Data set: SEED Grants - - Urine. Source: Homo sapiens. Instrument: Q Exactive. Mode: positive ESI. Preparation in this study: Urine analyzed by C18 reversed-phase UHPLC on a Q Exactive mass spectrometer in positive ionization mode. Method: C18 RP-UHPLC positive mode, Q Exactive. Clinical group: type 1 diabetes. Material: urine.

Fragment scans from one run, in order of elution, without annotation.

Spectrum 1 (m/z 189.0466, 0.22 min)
101.0194 5
118.0460 7
119.0300 33
120.0308 2
129.0142 9
136.0565 2
137.0405 16
147.0249 100
148.0258 8
161.0518 20
165.0354 23
179.0623 10

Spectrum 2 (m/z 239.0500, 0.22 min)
70.0653 6
84.9597 16
89.0595 2
102.9700 3
114.0660 2
118.0460 5
119.0301 5
136.9962 15
143.0412 6
155.0068 17
161.0518 100
162.0528 6
165.1022 4
177.9669 3
179.0179 45
179.0623 55
180.0190 4
180.0636 4
192.9843 13
197.0284 54
198.0298 4
206.9664 2
210.0042 2
215.0520 2
216.0004 2
216.9503 8
234.9610 11

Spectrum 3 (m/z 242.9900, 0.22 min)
134.9986 3
162.9935 4
172.9777 2
190.9885 23
191.9894 8
192.9860 3
200.9724 11
201.9736 5
202.9702 2
218.9835 100
219.9846 49
220.9811 25
233.0103 5

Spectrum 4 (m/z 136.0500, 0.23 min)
56.9653 3
61.0400 12
71.0295 2
81.0336 5
84.0807 3
84.9597 10
91.0541 8
100.0243 10
101.0194 6
102.0225 3
102.9703 3
109.0286 3
116.9972 3
117.9901 2
118.0346 7
118.0465 3
119.0300 100
120.0314 3
121.0274 4
128.0192 6
131.0189 3
136.0480 11

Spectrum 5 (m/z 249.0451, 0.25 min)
83.0216 4
118.0861 16
119.0300 2
136.0480 100
147.0249 25
161.0518 7
165.0356 6
179.0624 3
189.0466 14
191.0405 2

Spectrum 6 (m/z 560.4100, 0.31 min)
60.0559 4
136.0480 11
137.0208 6
143.0316 20
154.9689 8
164.9300 100
180.9040 22
188.2091 4
200.0391 7
203.0530 17
218.9895 5
219.0353 43
241.0411 5
245.0741 7
246.0962 19
322.7716 6
334.7353 6
364.1209 45
380.0968 7
492.7643 5

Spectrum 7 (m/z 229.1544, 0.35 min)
58.0655 2
60.0811 4
70.0653 21
100.0756 1
114.0548 1
114.0661 1
124.0756 2
132.0654 3
142.0861 18
143.0897 1
170.0809 2
229.1584 100

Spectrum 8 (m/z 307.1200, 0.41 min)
76.0759 2
85.0284 2
119.0162 2
122.0712 48
144.0477 40
147.0473 10
164.0818 100
165.0856 4
173.0435 2
175.0226 14
307.1210 4

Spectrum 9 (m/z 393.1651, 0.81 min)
114.0661 3
144.0807 3
146.0600 19
149.0234 2
159.0915 3
188.0705 100
189.0740 6
205.0971 23
248.9739 3
290.9949 3

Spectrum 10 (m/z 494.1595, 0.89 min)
114.0662 3
122.0267 10
127.0390 15
144.0808 4
146.0600 16
164.0376 14
188.0705 100
189.0744 5
205.0972 21
306.0440 3

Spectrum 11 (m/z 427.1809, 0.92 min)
61.0400 15
114.0662 6
146.0600 18
159.0914 3
188.0705 100
189.0746 6
205.0971 38
206.0999 3
211.0577 7
223.0925 3

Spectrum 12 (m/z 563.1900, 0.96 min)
136.0615 3
146.0600 20
159.0918 3
188.0705 100
189.0741 5
205.0970 23

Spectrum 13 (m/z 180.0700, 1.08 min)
85.0285 3
95.0491 3
96.0443 3
105.0335 100
106.0368 4
124.0393 8
135.0552 19

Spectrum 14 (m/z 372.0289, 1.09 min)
98.9868 4
114.0663 22
116.9971 7
118.0863 3
120.0808 2
130.0498 2
135.0073 3
147.0765 2
148.0760 4
166.0858 2
177.1019 3
178.0172 2
180.0333 6
180.0650 15
188.0004 2
195.0653 2
195.1131 12
196.0284 4
196.0969 2
206.0127 23
223.0382 2
224.0231 100
225.0260 3
230.0236 20
242.0331 24
248.0341 42
249.0395 2
261.1236 7
266.0445 44
284.0552 3
287.9847 10
305.9956 2
307.1285 7
311.9961 9
330.0060 27
348.0163 3

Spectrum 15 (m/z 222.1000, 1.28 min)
60.0448 2
61.0401 14
89.9637 3
105.0335 17
106.0366 2
131.9853 2
132.9695 6
147.0440 4
149.9964 5
150.9801 3
163.0025 5
165.0646 100
166.0726 12
178.9749 2
193.0021 2
194.0926 10
204.0873 3
222.0992 33

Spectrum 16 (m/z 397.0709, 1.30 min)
56.9652 5
70.0653 3
105.0334 13
114.0662 3
144.0809 3
167.1066 3
180.0648 3
192.0330 28
210.0437 100
211.0469 3
213.1236 3
218.0123 3
228.0545 21
236.0229 48
237.0265 2
254.0333 83
255.0370 4
272.0446 5
327.1014 22
345.1130 3
353.0841 3
397.0701 13

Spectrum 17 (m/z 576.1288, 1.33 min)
56.9653 2
192.0330 28
210.0438 100
211.0468 3
218.0117 3
228.0544 21
236.0229 57
254.0334 100
255.0367 4
272.0435 5
327.1014 33
328.1052 3
345.1119 6
353.0814 9
358.0608 3
371.0934 3
397.0707 86
398.0741 8
415.0811 39
416.0851 3

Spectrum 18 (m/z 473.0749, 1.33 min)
105.0336 12
118.0651 48
144.0807 2
182.9741 4
208.0056 42
225.0316 14
226.0168 11
250.0269 13
251.0114 2
268.0410 7
310.0385 4
324.0551 2
325.0631 100
326.0662 7
328.0500 13
329.0525 2
340.0500 5
341.0582 2
343.0735 16
413.0422 6

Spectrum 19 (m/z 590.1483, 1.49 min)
130.0502 5
233.0362 8
260.0235 8
261.0314 11
287.0995 6
308.0265 35
325.0563 5
326.0369 100
327.0412 8
343.0573 2

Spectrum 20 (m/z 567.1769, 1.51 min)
97.9913 4
116.0018 7
130.0499 3
134.0127 5
142.0174 7
160.0282 13
188.0383 3
192.0329 8
203.0334 2
206.0490 13
210.0441 2
218.0483 4
224.0584 4
227.0710 3
248.0594 2
259.0752 100
260.0551 6
260.0796 4
277.0856 72
278.0885 4
303.0710 20
312.0689 3
321.0767 4
344.1282 17
345.1143 3
395.1264 4
435.1197 2
479.1987 4
567.1775 7

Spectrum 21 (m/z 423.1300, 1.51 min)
97.9912 4
116.0016 7
134.0124 7
160.0284 5
188.0383 2
192.0333 6
206.0486 16
218.0495 6
224.0599 6
259.0751 100
260.0558 9
260.0798 5
274.0395 19
277.0855 75
319.1078 4
321.0752 20
339.0876 6
363.0982 10

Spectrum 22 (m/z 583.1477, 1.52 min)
157.9900 13
164.9997 3
175.0163 11
200.9955 3
208.0057 16
230.0257 5
232.0423 17
234.0212 100
235.0231 6
243.0423 6
273.0311 12
274.0392 40
275.0467 54
276.0513 6
291.0414 3
293.0578 74
294.0606 5
307.0370 49
308.0414 3
319.0368 25
360.1008 6
361.0842 10
411.0983 6

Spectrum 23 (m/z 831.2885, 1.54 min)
97.9913 3
116.0019 5
134.0125 4
142.0173 6
160.0280 10
192.0330 8
206.0488 9
210.0431 2
224.0591 3
227.0711 3
259.0752 100
260.0583 4
260.0823 6
277.0855 73
278.0938 4
303.0644 3
321.0752 3
344.1284 17
345.1142 3
395.1258 5
479.1981 6
523.1838 5
567.1763 21
568.1794 3

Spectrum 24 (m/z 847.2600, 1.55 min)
62.9922 3
74.1024 3
149.9047 4
157.9898 6
173.9837 4
175.0163 6
208.0056 7
232.0421 15
234.0213 92
235.0240 7
273.0314 16
274.0393 100
275.0461 71
293.0582 77
294.0621 4
307.0374 54
319.0378 33
360.1006 6
361.0834 8
539.1602 4
583.1451 5

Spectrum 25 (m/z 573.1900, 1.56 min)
130.0500 10
173.0300 6
191.0395 5
241.0932 2
265.0921 22
265.1175 2
287.0993 4
307.0856 7
309.0817 100
309.1367 18
310.0845 6

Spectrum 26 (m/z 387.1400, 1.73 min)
59.0495 3
61.0401 100
73.0285 3
86.0965 5
114.0660 4
130.0497 3
144.0800 3
144.1017 4
147.0443 29
148.0389 3
165.0547 6
177.0545 20
186.8694 3
193.1229 3
193.1430 5
195.0650 5
199.0713 6
210.0760 3
210.1124 10
211.1312 14
237.0903 4
242.1888 3
255.1010 23
260.0384 3
265.0385 5
273.1111 5
280.0970 3
283.0497 4
301.0657 11
345.0566 4
363.0067 4

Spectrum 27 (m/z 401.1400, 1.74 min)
70.0652 4
86.0967 2
97.9912 9
114.0659 4
116.0022 11
134.0123 13
142.0176 7
148.0389 3
149.0595 11
160.0284 8
170.0486 2
188.0589 7
191.0688 2
209.0814 15
214.0751 3
225.1080 4
229.1539 3
237.0912 45
238.0744 3
255.1013 100
256.0843 4
273.1117 24
281.0816 3
287.0963 3
297.1224 10
299.0912 21
317.0998 4
323.1039 7
341.1125 21

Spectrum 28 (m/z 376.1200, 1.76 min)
85.0284 4
111.0441 35
137.0597 2
139.0754 15
165.0547 13
183.0652 100
184.0693 4

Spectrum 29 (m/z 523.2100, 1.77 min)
97.9915 11
103.0994 2
116.0019 14
130.0494 2
134.0127 9
142.0174 10
160.0282 15
170.0484 5
188.0595 11
214.0757 5
227.0702 9
237.0910 39
238.0746 3
255.1014 100
256.0849 4
265.1155 10
273.1117 20
281.0928 4
305.1166 5
322.1442 36
323.1272 10
340.1552 3
435.2273 3
461.2062 5
479.2177 3
523.2100 5

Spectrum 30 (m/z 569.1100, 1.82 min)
54.0175 3
55.0460 3
70.0654 8
86.0966 4
97.9912 6
102.8992 4
110.0155 4
116.0019 9
134.0125 9
157.0766 4
160.0272 4
200.9718 4
214.0755 4
220.0823 5
237.0905 40
255.1010 100
256.0839 5
265.1153 28
273.1122 25
299.0889 8
317.2180 4
445.1624 16
454.6593 4
467.0300 4
489.1508 6

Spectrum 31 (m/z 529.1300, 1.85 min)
97.9913 10
116.0022 16
134.0126 15
141.9857 3
181.0901 3
214.0751 9
229.0174 4
237.0909 45
238.0744 4
253.0847 3
255.1013 100
256.0847 9
265.1161 39
266.1189 5
273.1113 23
287.1001 27
289.0370 15
299.0909 57
306.0637 15
317.1016 13
373.0380 2
469.0927 11
487.1046 4

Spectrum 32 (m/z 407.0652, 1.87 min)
85.0285 2
98.9865 8
116.9971 3
135.0077 6
181.0169 20
186.1124 2
188.0707 5
195.1374 3
199.0278 41
217.0385 6
223.0390 10
231.0637 5
241.0495 25
244.9788 18
262.9894 69
280.9997 13
286.9998 25
305.0108 100
306.0138 5
323.0219 42
347.0330 8

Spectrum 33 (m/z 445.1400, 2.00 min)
61.0400 36
114.0661 2
123.0441 7
131.0488 7
147.0439 10
149.0597 75
191.0702 25
209.0807 100
210.0843 7
269.1862 4

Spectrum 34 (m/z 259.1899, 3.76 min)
57.0704 15
67.0546 38
69.0701 13
71.0858 67
79.0544 28
81.0700 41
83.0857 14
85.1013 79
93.0699 54
94.0287 44
95.0855 61
97.0648 14
99.0805 85
105.0699 11
107.0856 45
109.1013 25
111.0803 13
113.0596 12
113.0961 100
120.0807 83
121.1012 53
123.1167 12
129.0696 16
131.0856 22
135.0804 24
135.1164 23
139.1118 95
145.1012 16
149.0963 24
163.1481 35
177.1639 20
187.1476 32
195.1736 16
205.1588 50
214.1231 14
223.1695 63

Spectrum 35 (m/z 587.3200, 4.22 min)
61.0400 38
81.0700 3
105.0702 3
107.0855 2
109.1010 3
121.1010 2
133.1016 3
135.1167 9
141.0189 3
147.1170 4
159.1175 2
161.0960 2
173.1323 3
185.1334 2
187.1488 3
201.1275 2
215.1439 2
215.1795 3
255.2115 16
257.2277 2
269.2262 8
279.2104 20
285.2205 13
297.1867 4
297.2205 83
297.2530 3
298.2246 8
303.2316 7
309.1361 2
309.2567 3
315.2316 100
316.2350 10
333.2428 25
351.2530 25
377.0821 2
430.2940 3

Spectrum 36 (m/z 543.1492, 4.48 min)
56.9653 2
114.0664 4
227.0953 4
255.1257 5
263.0942 8
281.1055 100
282.1083 6
299.1158 45
300.1189 4
323.1273 18
325.0961 11
341.1388 4
343.1063 18
367.1102 15
385.1252 6
395.1005 2
423.0949 4

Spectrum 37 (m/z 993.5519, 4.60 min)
61.0400 100
141.0182 21
147.1166 3
199.1482 2
237.0714 2
255.2103 51
256.2136 2
273.2206 58
274.2242 6
291.2303 12
351.2628 5
431.2423 14

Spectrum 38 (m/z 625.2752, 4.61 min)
91.9313 6
98.9753 14
98.9866 37
116.9856 7
116.9970 53
128.9859 7
135.0076 38
144.9819 7
159.0078 8
162.9911 9
177.0193 6
187.0026 37
190.9981 86
205.0135 51
209.0089 26
214.9975 11
233.0082 100
247.0257 7
251.0191 23
255.2103 11
275.0191 9
339.2708 9
341.2238 7
383.2055 6
389.1994 6
395.2926 9
407.2124 7
414.3011 70
415.3201 13
419.2077 6
433.3296 7
435.2062 25
437.2199 7
463.2024 12
565.2418 38
583.2548 26

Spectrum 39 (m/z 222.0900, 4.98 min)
56.9653 2
60.0448 2
61.0400 13
84.9596 3
86.0605 2
89.9641 3
95.0493 3
95.0855 3
98.9866 15
105.0334 39
105.0699 3
107.0854 4
116.9972 27
121.0650 3
121.1009 3
123.0804 3
131.9853 2
132.9697 4
134.0963 2
135.0075 40
137.0709 4
139.0873 2
147.0801 5
149.0232 3
149.9963 5
156.9694 4
158.0236 10
163.0029 11
163.0754 4
166.0975 4
167.1004 2
180.0650 3
181.0720 100
194.0924 78
198.8496 2
222.0885 47

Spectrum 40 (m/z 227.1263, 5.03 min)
56.9653 3
84.9597 46
86.0964 5
91.0541 3
98.9865 11
100.1120 5
101.9862 8
102.9701 11
114.0661 36
116.9970 15
119.9969 3
120.9804 5
135.0076 18
144.9920 30
163.0025 100
167.0703 3
181.0133 13
186.0189 5
191.1068 3
